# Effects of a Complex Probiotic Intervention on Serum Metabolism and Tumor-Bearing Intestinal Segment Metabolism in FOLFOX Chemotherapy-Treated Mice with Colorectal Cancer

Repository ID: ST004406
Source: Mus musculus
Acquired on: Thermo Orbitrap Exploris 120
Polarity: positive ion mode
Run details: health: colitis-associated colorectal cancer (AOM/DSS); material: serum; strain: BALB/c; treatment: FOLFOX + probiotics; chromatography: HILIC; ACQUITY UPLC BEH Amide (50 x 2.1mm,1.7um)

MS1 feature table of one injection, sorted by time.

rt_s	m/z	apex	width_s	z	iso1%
207	176.128	1.3e6	3	-	-
207	486.839	1.2e6	5	-	-
207	570.846	9.3e5	5	-	-
207	676.810	9.2e5	5	-	-
207	508.847	8.7e5	5	-	-
207	654.829	8.5e5	5	1	17
207	486.864	7.5e5	5	-	-
207	906.773	7.0e5	5	1	19
207	163.110	6.7e5	3	-	-
207	822.792	5.6e5	5	1	20
207	658.775	5.4e5	4	-	-
207	738.811	4.9e5	4	1	17
207	632.847	4.8e5	5	-	-
207	102.091	4.7e5	5	-	-
207	760.793	4.7e5	4	1	20
207	716.828	4.3e5	3	1	20
207	928.755	3.9e5	5	-	-
207	1074.741	3.2e5	3	1	32
207	125.021	3.2e5	3	-	-
207	844.776	3.2e5	4	-	-
207	266.097	3.1e5	3	-	-
207	1052.760	3.1e5	3	-	-
207	780.802	3.0e5	4	-	-
207	1012.740	2.7e5	3	-	-
207	1136.743	2.6e5	3	-	-
207	548.865	2.5e5	5	-	-
207	948.766	2.3e5	3	-	-
207	950.740	2.3e5	3	-	-
207	1158.724	2.2e5	3	-	-
207	875.776	2.2e5	3	-	-
207	1096.722	2.1e5	3	-	-
207	833.784	1.9e5	3	-	-
207	811.803	1.9e5	3	-	-
207	864.785	1.9e5	3	-	-
207	917.767	1.8e5	3	-	-
207	85.028	1.8e5	3	-	-
207	742.757	1.7e5	3	-	-
207	526.883	1.7e5	4	-	-
207	302.974	1.5e5	6	-	-
207	882.813	1.4e5	3	-	-
207	895.786	1.4e5	3	2	59
207	966.798	1.4e5	3	-	-
207	937.776	1.3e5	3	-	-
207	979.767	1.3e5	3	-	-
207	1021.758	1.2e5	3	-	-
207	1118.703	1.2e5	3	-	-
207	250.892	1.2e5	12	-	-
207	876.274	1.1e5	3	-	-
207	1116.730	1.0e5	3	-	-
207	509.843	9.1e4	4	-	-
207	823.294	9.0e4	3	2	123
207	292.876	7.4e4	5	-	-
208	103.039	6.3e5	4	-	-
208	319.895	5.1e5	8	-	-
208	990.758	3.9e5	4	1	27
208	800.808	3.6e5	5	-	-
208	118.061	3.6e5	6	-	-
208	359.888	3.5e5	8	-	-
208	425.859	3.2e5	7	-	-
208	968.777	3.2e5	4	1	31
208	358.892	2.9e5	4	-	-
208	959.758	1.9e5	3	-	-
208	853.794	1.8e5	3	-	-
208	1043.741	1.7e5	3	-	-
208	465.852	1.7e5	6	-	-
208	1032.750	1.4e5	3	2	70
208	531.824	1.3e5	6	-	-
208	1001.750	1.3e5	4	2	79
208	261.131	1.2e5	6	-	-
208	1134.764	1.2e5	3	-	-
208	160.133	1.1e5	3	-	-
208	885.790	1.1e5	3	-	-
208	1180.705	8.4e4	3	-	-
208	184.920	8.1e4	8	-	-
208	203.139	3.8e5	3	-	-
208	356.856	1.9e5	6	-	-
208	290.884	1.7e5	13	-	-
208	593.827	1.1e5	4	-	-
209	342.191	1.9e5	6	-	-
209	188.176	1.0e5	38	-	-
209	396.848	8.3e4	10	-	-
210	125.082	1.8e5	20	-	-
210	188.103	7.4e4	4	-	-
210	204.134	5.6e4	6	-	-
210	482.405	5.2e4	15	-	-
210	224.128	4.9e4	15	-	-
210	117.079	4.5e4	5	-	-
210	99.055	1.7e6	7	1	4
210	330.191	1.5e6	3	1	17
210	310.057	8.7e5	2	-	-
210	332.039	5.4e5	3	-	-
210	344.207	5.0e5	4	1	18
210	120.102	4.5e5	15	-	-
210	204.123	3.2e5	15	-	-
210	85.132	2.7e5	11	-	-
210	132.083	1.1e5	5	-	-
210	198.124	1.1e5	16	-	-
210	203.053	8.1e4	6	-	-
210	132.070	7.7e4	4	-	-
210	170.033	7.5e4	4	-	-
210	173.128	7.0e4	4	-	-
210	173.078	5.1e4	6	-	-
210	295.129	5.0e4	8	-	-
210	227.162	4.8e4	15	-	-
210	189.970	4.6e4	9	-	-
211	288.075	1.4e6	2	-	-
211	255.098	1.4e6	7	1	11
211	123.055	7.7e5	7	1	7
211	130.098	5.6e5	15	-	-
211	270.064	3.9e5	2	-	-
211	143.082	2.3e5	10	-	-
211	70.065	2.2e5	8	-	-
211	160.097	1.4e5	22	-	-
211	246.134	1.4e5	78	-	-
211	126.022	1.2e5	3	-	-
211	75.055	1.1e5	11	-	-
211	92.037	7.3e4	15	-	-
211	132.072	5.7e4	5	-	-
211	187.108	5.1e4	13	-	-
211	259.155	4.5e4	14	-	-
212	175.108	6.6e5	8	1	9
212	365.105	3.5e5	2	-	-
212	111.055	3.4e5	15	-	-
212	197.090	2.8e5	7	-	-
212	261.144	1.5e5	7	-	-
212	199.119	1.4e5	5	-	-
212	127.098	1.2e5	12	-	-
212	188.128	1.1e5	15	-	-
212	71.060	8.1e4	7	-	-
212	168.077	7.6e4	14	-	-
212	134.081	7.3e4	15	-	-
212	132.082	6.9e4	5	-	-
212	280.162	6.5e4	14	-	-
212	158.165	6.0e4	15	-	-
212	168.113	5.6e4	7	-	-
212	124.087	5.5e4	15	-	-
212	259.093	5.0e4	6	-	-
212	281.233	4.5e4	13	-	-
213	83.060	1.0e6	15	-	-
213	332.207	6.5e5	3	-	-
213	340.175	1.3e5	2	-	-
213	128.082	9.4e4	15	-	-
213	153.088	6.0e4	14	-	-
213	109.076	5.2e4	15	-	-
214	367.144	8.1e5	3	-	-
214	362.217	3.1e5	2	-	-
214	246.080	1.9e5	2	-	-
214	250.178	1.8e5	17	-	-
214	132.066	1.8e5	15	-	-
214	156.102	1.8e5	4	-	-
214	143.118	1.7e5	7	-	-
214	278.076	1.6e5	11	-	-
214	429.210	1.1e5	15	1	27
214	143.093	9.4e4	13	-	-
214	173.071	6.2e4	15	-	-
214	142.086	6.0e4	13	-	-
214	200.023	5.7e4	15	-	-
214	141.066	5.1e4	14	-	-
214	256.094	5.6e5	8	1	12
214	190.144	4.4e5	4	-	-
214	406.132	2.7e5	3	-	-
214	281.150	2.5e5	4	-	-
214	85.076	1.5e5	18	-	-
214	197.103	1.4e5	3	-	-
214	99.092	1.1e5	17	-	-
214	84.081	9.4e4	16	-	-
215	181.028	2.0e5	17	-	-
215	114.077	9.1e4	12	-	-
215	108.056	7.9e4	15	-	-
215	113.107	4.7e4	13	-	-
216	219.134	1.3e6	3	-	-
216	117.066	8.5e5	7	1	8
216	74.097	8.0e5	85	-	-
216	122.076	6.5e5	6	-	-
216	118.086	4.1e5	15	-	-
216	160.108	3.4e5	4	-	-
216	121.079	2.1e5	6	-	-
216	98.071	1.3e5	67	-	-
216	102.066	1.1e5	14	-	-
216	194.102	1.0e5	4	-	-
216	173.103	9.2e4	14	-	-
216	155.045	8.7e4	19	-	-
216	215.139	7.9e4	5	-	-
216	184.108	5.6e4	14	-	-
216	102.128	5.3e4	15	-	-
216	239.089	4.8e4	8	-	-
217	217.130	3.0e6	3	1	9
217	112.087	2.8e6	8	1	5
217	263.077	2.2e6	3	-	-
217	140.002	4.1e5	42	-	-
217	279.051	4.0e5	3	-	-
217	95.060	3.4e5	9	-	-
217	276.126	1.8e5	3	-	-
217	214.112	1.7e5	10	-	-
217	88.022	1.6e5	5	-	-
217	358.186	1.3e5	3	-	-
217	266.173	1.1e5	14	-	-
217	170.025	1.0e5	3	-	-
217	120.011	1.0e5	3	-	-
217	149.042	9.2e4	3	-	-
217	351.182	9.2e4	14	-	-
217	89.071	7.6e4	15	-	-
217	316.188	7.3e4	12	-	-
217	158.118	5.6e4	9	-	-
217	164.029	5.1e4	14	-	-
218	104.071	8.4e5	5	-	-
218	86.060	2.1e5	5	-	-
218	87.044	2.1e5	3	-	-
218	109.102	1.9e5	3	-	-
218	165.051	1.5e5	41	-	-
218	202.071	9.5e4	6	-	-
218	76.039	7.0e4	9	-	-
218	213.065	5.5e4	12	-	-
218	198.149	4.9e4	11	-	-
218	199.001	4.7e4	15	-	-
218	208.156	4.5e4	15	-	-
218	93.082	2.9e6	3	1	4
218	92.098	2.4e6	3	-	-
218	174.087	8.4e5	8	1	8
218	203.114	5.6e5	4	-	-
218	659.337	4.4e5	2	-	-
218	216.134	1.6e5	6	-	-
218	73.059	1.3e5	3	-	-
218	157.061	1.1e5	8	-	-
218	290.269	7.2e4	15	-	-
218	165.066	5.5e4	13	-	-
218	190.082	4.9e4	13	-	-
219	241.155	2.3e6	4	1	13
219	84.044	1.8e6	3	-	-
219	244.075	1.6e6	4	-	-
219	261.102	8.4e5	4	-	-
219	220.106	8.2e5	3	-	-
219	276.155	5.3e5	3	-	-
219	231.170	4.9e5	3	-	-
219	166.053	2.4e5	13	-	-
219	314.160	2.1e5	5	-	-
219	184.133	1.8e5	9	-	-
219	281.150	1.6e5	4	-	-
219	217.155	1.6e5	3	-	-
219	189.123	1.4e5	4	-	-
219	145.109	1.2e5	13	-	-
219	141.077	1.1e5	15	-	-
219	131.082	9.0e4	12	-	-
219	209.128	8.6e4	3	-	-
219	145.097	8.6e4	13	-	-
219	400.990	6.4e4	5	-	-
219	98.060	4.7e4	13	-	-
220	283.084	2.4e6	3	1	9
220	299.058	4.9e5	4	-	-
220	236.080	2.7e5	3	-	-
220	318.987	1.4e5	5	-	-
220	174.113	1.2e5	3	-	-
220	197.140	1.1e5	15	-	-
220	115.087	8.3e4	12	-	-
220	132.113	6.4e4	3	-	-
220	358.979	5.5e4	5	-	-
220	288.253	5.4e4	13	-	-
220	226.180	5.4e4	11	-	-
220	403.964	5.3e4	5	-	-
220	424.951	5.1e4	5	-	-
220	422.106	4.6e4	3	-	-
220	344.227	4.6e4	15	-	-
221	267.134	2.2e6	3	1	13
221	120.066	1.1e6	12	1	4
221	157.083	3.4e5	12	-	-
221	139.062	1.1e5	52	-	-
221	276.196	1.1e5	13	-	-
221	166.086	1.1e5	13	-	-
221	171.113	8.2e4	5	-	-
221	91.050	8.1e4	12	-	-
221	381.982	5.6e4	5	-	-
221	159.088	5.6e4	13	-	-
221	138.077	5.4e4	13	-	-
221	163.050	4.6e4	12	-	-
221	185.092	4.6e4	15	-	-
221	262.129	5.9e5	3	-	-
221	253.015	2.7e5	8	-	-
221	297.145	2.3e5	3	-	-
221	295.025	1.1e5	5	-	-
221	298.000	9.6e4	5	-	-
221	137.107	8.3e4	14	-	-
221	188.035	8.2e4	6	-	-
221	186.149	8.1e4	4	-	-
221	661.336	5.8e4	4	-	-
221	110.060	5.0e4	14	-	-
222	185.032	1.1e6	5	1	6
222	101.071	7.6e5	7	1	5
222	174.149	2.4e5	4	-	-
222	430.162	2.2e5	5	-	-
222	213.022	1.7e5	8	-	-
222	192.098	1.2e5	9	-	-
222	273.043	1.0e5	5	-	-
222	172.133	1.0e5	7	-	-
222	205.086	8.2e4	18	-	-
222	195.123	7.4e4	13	-	-
222	131.047	7.1e4	5	-	-
222	110.071	7.1e4	13	-	-
222	337.143	7.0e4	11	-	-
222	189.135	6.8e4	6	-	-
222	289.126	6.6e4	12	-	-
222	182.081	6.5e4	9	-	-
222	315.087	4.5e4	5	-	-
223	191.040	1.9e6	7	1	6
223	360.202	1.0e6	4	-	-
223	359.092	7.5e5	6	1	10
223	151.048	6.0e5	5	-	-
223	152.032	4.9e5	5	-	-
223	527.143	3.9e5	3	-	-
223	148.074	3.5e5	6	-	-
223	214.107	2.6e5	4	-	-
223	207.014	1.5e5	12	-	-
223	133.097	1.4e5	6	-	-
223	375.099	1.4e5	5	-	-
223	381.073	1.3e5	5	-	-
223	288.087	1.2e5	6	-	-
223	167.022	1.1e5	4	-	-
223	402.098	9.1e4	5	-	-
223	125.107	7.6e4	15	-	-
223	446.136	7.0e4	4	-	-
223	136.062	6.3e4	13	-	-
223	178.058	5.9e4	6	-	-
223	457.161	5.9e4	5	-	-
223	289.072	5.8e4	7	-	-
223	171.088	5.7e4	4	-	-
223	465.056	5.6e4	5	-	-
223	292.127	5.1e4	5	-	-
223	441.095	5.1e4	4	-	-
224	132.102	3.8e5	26	-	-
224	190.119	2.1e5	12	-	-
224	247.128	1.0e5	6	-	-
224	464.117	4.8e5	5	-	-
224	365.070	4.3e5	6	-	-
224	616.194	3.7e5	4	-	-
224	533.121	3.5e5	4	-	-
224	101.060	2.2e5	3	-	-
224	98.975	7.8e4	39	-	-
224	758.569	7.3e4	7	-	-
224	584.474	6.5e4	10	-	-
224	624.236	6.3e4	4	-	-
224	173.092	6.1e4	21	-	-
225	361.088	2.5e6	3	-	-
225	262.103	2.5e6	3	-	-
225	622.173	1.6e6	3	1	23
225	386.120	1.2e6	3	1	19
225	125.000	1.2e6	3	-	-
225	283.110	6.4e5	3	-	-
225	261.605	5.3e5	2	-	-
225	240.099	4.9e5	3	-	-
225	383.069	4.4e5	3	-	-
225	124.997	4.2e5	3	-	-
225	161.130	3.9e5	3	-	-
225	71.072	3.9e5	3	-	-
225	360.125	3.8e5	4	-	-
225	86.095	2.6e5	3	-	-
225	98.985	2.2e5	3	-	-
225	158.013	1.8e5	101	-	-
225	98.982	1.7e5	3	-	-
225	198.974	1.7e5	3	-	-
225	70.023	1.3e5	3	-	-
225	611.187	1.1e5	6	-	-
225	686.203	1.0e5	5	-	-
225	506.278	9.6e4	13	-	-
225	758.222	9.4e4	6	-	-
226	336.088	2.5e6	3	1	14
226	284.107	2.3e6	3	-	-
226	404.131	2.1e6	3	1	17
226	384.066	1.4e6	3	1	10
226	483.187	1.4e6	3	-	-
226	521.143	1.0e6	3	-	-
226	501.197	7.6e5	3	-	-
226	539.154	7.0e5	3	-	-
226	426.113	5.0e5	3	-	-
226	403.135	4.9e5	3	-	-
226	673.221	3.8e5	3	-	-
226	420.101	3.8e5	3	-	-
226	385.124	3.6e5	3	-	-
226	440.061	3.0e5	4	-	-
226	344.074	3.0e5	3	-	-
226	368.110	2.6e5	3	-	-
226	225.100	2.2e5	4	-	-
226	318.076	1.9e5	4	-	-
226	236.993	1.9e5	4	-	-
226	616.227	1.6e5	3	-	-
226	302.073	1.6e5	3	-	-
226	166.063	1.4e5	3	-	-
226	614.485	1.4e5	4	-	-
226	570.458	1.1e5	7	-	-
226	174.128	1.0e5	14	-	-
226	381.044	1.0e5	4	-	-
226	432.222	1.3e6	5	1	18
226	266.076	9.3e5	4	-	-
226	189.123	8.9e5	3	-	-
226	473.142	5.5e5	3	-	-
226	282.050	5.2e5	3	-	-
226	414.186	3.1e5	4	-	-
226	244.096	1.6e5	2	-	-
226	227.081	1.5e5	3	-	-
226	342.114	1.4e5	4	-	-
226	658.509	7.9e4	5	-	-
226	142.035	7.6e4	38	-	-
